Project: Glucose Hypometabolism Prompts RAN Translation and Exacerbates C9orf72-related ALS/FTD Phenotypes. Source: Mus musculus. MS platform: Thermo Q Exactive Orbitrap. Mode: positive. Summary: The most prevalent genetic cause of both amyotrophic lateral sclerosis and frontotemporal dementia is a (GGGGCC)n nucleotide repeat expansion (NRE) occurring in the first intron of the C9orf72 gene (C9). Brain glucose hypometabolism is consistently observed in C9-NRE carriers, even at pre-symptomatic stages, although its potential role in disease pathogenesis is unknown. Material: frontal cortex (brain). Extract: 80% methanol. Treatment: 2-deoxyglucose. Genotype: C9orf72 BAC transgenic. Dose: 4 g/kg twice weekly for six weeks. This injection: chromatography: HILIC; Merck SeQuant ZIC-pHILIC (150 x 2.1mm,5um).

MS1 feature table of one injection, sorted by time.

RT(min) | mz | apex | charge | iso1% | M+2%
8.98 | 222.004 | 2.5e5 | 1 | 10 | -
8.98 | 224.063 | 1.2e5 | - | - | -
8.98 | 168.065 | 6.2e4 | - | - | -
8.98 | 314.181 | 4.8e4 | - | - | -
8.98 | 304.174 | 4.4e4 | - | - | -
8.98 | 260.043 | 4.3e4 | - | - | -
8.98 | 142.086 | 4.2e4 | - | - | -
9.00 | 256.112 | 8.5e4 | - | - | -
9.00 | 180.101 | 7.4e4 | - | - | -
9.00 | 284.155 | 6.0e4 | - | - | -
9.00 | 515.214 | 4.6e4 | - | - | -
9.00 | 180.068 | 4.5e4 | - | - | -
9.00 | 246.973 | 3.8e4 | - | - | -
9.00 | 135.055 | 3.5e4 | - | - | -
9.02 | 112.999 | 4.5e5 | - | - | -
9.02 | 163.082 | 2.3e5 | - | - | -
9.02 | 201.038 | 2.2e5 | - | - | -
9.02 | 224.112 | 2.2e5 | - | - | -
9.02 | 154.026 | 2.1e5 | - | - | -
9.02 | 100.075 | 2.0e5 | - | - | -
9.02 | 231.000 | 2.0e5 | - | - | -
9.02 | 333.168 | 1.7e5 | - | - | -
9.02 | 213.123 | 1.0e5 | - | - | -
9.02 | 157.097 | 8.1e4 | - | - | -
9.02 | 493.232 | 7.1e4 | - | - | -
9.02 | 141.065 | 6.7e4 | - | - | -
9.02 | 151.086 | 6.1e4 | - | - | -
9.02 | 112.039 | 5.4e4 | - | - | -
9.02 | 150.055 | 4.9e4 | - | - | -
9.02 | 326.030 | 4.4e4 | - | - | -
9.02 | 186.061 | 4.3e4 | - | - | -
9.02 | 312.991 | 3.8e4 | - | - | -
9.02 | 107.049 | 3.7e4 | - | - | -
9.02 | 334.973 | 3.5e4 | - | - | -
9.02 | 178.107 | 3.5e4 | - | - | -
9.02 | 89.071 | 3.4e4 | - | - | -
9.04 | 209.018 | 2.6e5 | - | - | -
9.04 | 103.050 | 1.1e5 | - | - | -
9.04 | 352.122 | 7.8e4 | - | - | -
9.04 | 121.039 | 7.8e4 | - | - | -
9.04 | 227.113 | 6.9e4 | - | - | -
9.04 | 129.102 | 6.8e4 | - | - | -
9.04 | 165.113 | 6.0e4 | - | - | -
9.04 | 87.044 | 5.4e4 | - | - | -
9.04 | 126.091 | 4.3e4 | - | - | -
9.04 | 226.154 | 4.2e4 | - | - | -
9.04 | 180.076 | 3.8e4 | - | - | -
9.04 | 204.063 | 3.7e4 | - | - | -
9.04 | 183.061 | 3.3e4 | - | - | -
9.06 | 90.091 | 2.0e5 | - | - | -
9.06 | 266.145 | 1.1e5 | - | - | -
9.06 | 214.090 | 1.0e5 | - | - | -
9.06 | 184.071 | 6.4e4 | - | - | -
9.06 | 177.136 | 5.2e4 | - | - | -
9.06 | 145.097 | 4.6e4 | - | - | -
9.06 | 201.098 | 4.2e4 | - | - | -
9.06 | 272.133 | 3.5e4 | - | - | -
9.06 | 271.074 | 3.4e4 | - | - | -
9.08 | 171.089 | 4.6e4 | - | - | -
9.08 | 108.068 | 4.5e4 | - | - | -
9.08 | 157.133 | 4.2e4 | - | - | -
9.10 | 197.089 | 2.5e5 | - | - | -
9.10 | 277.088 | 1.5e5 | - | - | -
9.10 | 112.075 | 1.0e5 | - | - | -
9.10 | 185.053 | 6.3e4 | - | - | -
9.10 | 230.113 | 6.1e4 | - | - | -
9.10 | 210.169 | 3.6e4 | - | - | -
9.13 | 247.166 | 5.2e5 | - | - | -
9.13 | 204.122 | 2.7e5 | - | - | -
9.13 | 171.027 | 1.4e5 | - | - | -
9.13 | 294.144 | 1.1e5 | - | - | -
9.13 | 193.143 | 8.1e4 | - | - | -
9.13 | 340.197 | 8.0e4 | - | - | -
9.13 | 90.066 | 7.7e4 | - | - | -
9.13 | 162.087 | 6.9e4 | - | - | -
9.13 | 156.138 | 5.8e4 | - | - | -
9.13 | 156.051 | 5.5e4 | - | - | -
9.13 | 196.080 | 5.0e4 | - | - | -
9.13 | 231.133 | 4.9e4 | - | - | -
9.13 | 203.015 | 4.9e4 | - | - | -
9.13 | 251.184 | 4.6e4 | - | - | -
9.13 | 274.114 | 3.7e4 | - | - | -
9.13 | 226.047 | 3.5e4 | - | - | -
9.15 | 218.113 | 1.8e5 | - | - | -
9.15 | 205.068 | 1.7e5 | - | - | -
9.15 | 177.086 | 1.0e5 | - | - | -
9.15 | 406.131 | 7.9e4 | - | - | -
9.15 | 154.049 | 6.6e4 | - | - | -
9.15 | 338.181 | 5.3e4 | - | - | -
9.15 | 277.121 | 5.0e4 | - | - | -
9.15 | 191.164 | 4.9e4 | - | - | -
9.15 | 215.063 | 3.8e4 | - | - | -
9.15 | 281.053 | 3.6e4 | - | - | -
9.15 | 213.063 | 3.5e4 | - | - | -
9.15 | 215.074 | 3.4e4 | - | - | -
9.17 | 284.133 | 2.1e5 | - | - | -
9.17 | 296.095 | 6.6e4 | - | - | -
9.17 | 211.996 | 4.8e4 | - | - | -
9.17 | 298.045 | 3.4e4 | - | - | -
9.19 | 268.103 | 1.4e5 | - | - | -
9.19 | 103.086 | 1.4e5 | - | - | -
9.19 | 210.088 | 8.4e4 | - | - | -
9.19 | 106.081 | 5.7e4 | - | - | -
9.19 | 291.118 | 4.5e4 | - | - | -
9.19 | 234.144 | 4.3e4 | - | - | -
9.19 | 188.139 | 4.3e4 | - | - | -
9.19 | 189.123 | 4.2e4 | - | - | -
9.19 | 247.005 | 3.8e4 | - | - | -
9.21 | 154.086 | 2.6e5 | - | - | -
9.21 | 170.969 | 1.3e5 | - | - | -
9.21 | 109.076 | 1.1e5 | - | - | -
9.21 | 174.033 | 9.7e4 | - | - | -
9.21 | 160.071 | 5.8e4 | - | - | -
9.23 | 203.102 | 5.2e5 | - | - | -
9.23 | 147.076 | 2.5e5 | - | - | -
9.23 | 117.102 | 6.5e4 | - | - | -
9.23 | 248.123 | 4.8e4 | - | - | -
9.23 | 117.065 | 4.4e4 | - | - | -
9.23 | 174.112 | 4.1e4 | - | - | -
9.23 | 407.109 | 3.8e4 | - | - | -
9.23 | 235.128 | 3.8e4 | - | - | -
9.23 | 215.138 | 3.8e4 | - | - | -
9.23 | 194.048 | 3.5e4 | - | - | -
9.25 | 245.074 | 1.3e5 | - | - | -
9.25 | 194.102 | 1.1e5 | - | - | -
9.25 | 166.097 | 9.0e4 | - | - | -
9.25 | 216.133 | 5.0e4 | - | - | -
9.25 | 178.118 | 4.5e4 | - | - | -
9.25 | 281.112 | 3.4e4 | - | - | -
9.27 | 184.063 | 2.4e5 | - | - | -
9.27 | 140.070 | 9.0e4 | - | - | -
9.27 | 144.076 | 7.2e4 | - | - | -
9.27 | 223.092 | 6.7e4 | - | - | -
9.27 | 70.065 | 5.0e4 | - | - | -
9.27 | 169.097 | 4.9e4 | - | - | -
9.27 | 209.034 | 4.0e4 | - | - | -
9.29 | 106.090 | 1.3e5 | - | - | -
9.29 | 120.065 | 7.5e4 | - | - | -
9.29 | 158.081 | 4.5e4 | - | - | -
9.31 | 273.070 | 9.8e4 | - | - | -
9.31 | 206.149 | 4.6e4 | - | - | -
9.34 | 88.075 | 5.4e5 | 1 | 4 | -
9.34 | 212.148 | 4.4e4 | - | - | -
9.36 | 95.060 | 4.7e5 | - | - | -
9.36 | 127.050 | 4.3e5 | 1 | 6 | -
9.36 | 112.087 | 4.2e5 | - | - | -
9.36 | 235.114 | 1.8e5 | - | - | -
9.36 | 168.123 | 1.5e5 | - | - | -
9.36 | 197.053 | 1.1e5 | - | - | -
9.36 | 175.071 | 1.1e5 | - | - | -
9.36 | 263.159 | 1.0e5 | - | - | -
9.36 | 186.123 | 9.0e4 | - | - | -
9.36 | 253.065 | 7.7e4 | - | - | -
9.36 | 107.083 | 6.5e4 | - | - | -
9.36 | 231.083 | 5.8e4 | - | - | -
9.36 | 99.055 | 5.5e4 | - | - | -
9.36 | 120.055 | 5.3e4 | - | - | -
9.36 | 232.128 | 4.7e4 | - | - | -
9.36 | 175.082 | 4.5e4 | - | - | -
9.36 | 146.018 | 3.5e4 | - | - | -
9.38 | 86.060 | 1.2e5 | - | - | -
9.38 | 207.097 | 6.9e4 | - | - | -
9.42 | 260.171 | 1.1e5 | - | - | -
9.42 | 203.084 | 5.5e4 | - | - | -
9.42 | 365.173 | 5.4e4 | - | - | -
9.42 | 144.138 | 5.2e4 | - | - | -
9.42 | 173.078 | 5.1e4 | - | - | -
9.42 | 322.909 | 4.7e4 | - | - | -
9.42 | 131.118 | 3.8e4 | - | - | -
9.42 | 137.107 | 3.4e4 | - | - | -
9.44 | 174.087 | 5.0e5 | 1 | 6 | -
9.44 | 124.087 | 4.2e5 | - | - | -
9.44 | 156.076 | 2.8e5 | 1 | 8 | -
9.44 | 276.143 | 2.5e5 | 1 | 10 | -
9.44 | 231.144 | 1.9e5 | - | - | -
9.44 | 195.122 | 1.7e5 | - | - | -
9.44 | 207.123 | 1.3e5 | - | - | -
9.44 | 168.076 | 1.2e5 | - | - | -
9.44 | 177.086 | 9.6e4 | - | - | -
9.44 | 167.081 | 7.3e4 | - | - | -
9.44 | 206.102 | 6.3e4 | - | - | -
9.44 | 188.035 | 6.1e4 | - | - | -
9.44 | 190.107 | 5.9e4 | - | - | -
9.44 | 128.081 | 4.2e4 | - | - | -
9.44 | 247.128 | 4.1e4 | - | - | -
9.44 | 317.173 | 4.0e4 | - | - | -
9.46 | 233.149 | 4.4e5 | 1 | 9 | -
9.46 | 219.097 | 4.3e5 | 1 | 9 | -
9.46 | 148.096 | 3.6e5 | - | - | -
9.46 | 263.073 | 3.2e5 | - | - | -
9.46 | 230.113 | 1.5e5 | - | - | -
9.46 | 163.053 | 1.3e5 | - | - | -
9.46 | 290.159 | 1.3e5 | - | - | -
9.46 | 162.076 | 9.4e4 | - | - | -
9.46 | 170.096 | 7.2e4 | - | - | -
9.46 | 272.159 | 7.0e4 | - | - | -
9.46 | 261.144 | 5.2e4 | - | - | -
9.46 | 312.127 | 4.7e4 | - | - | -
9.46 | 153.066 | 4.3e4 | - | - | -
9.46 | 125.107 | 4.2e4 | - | - | -
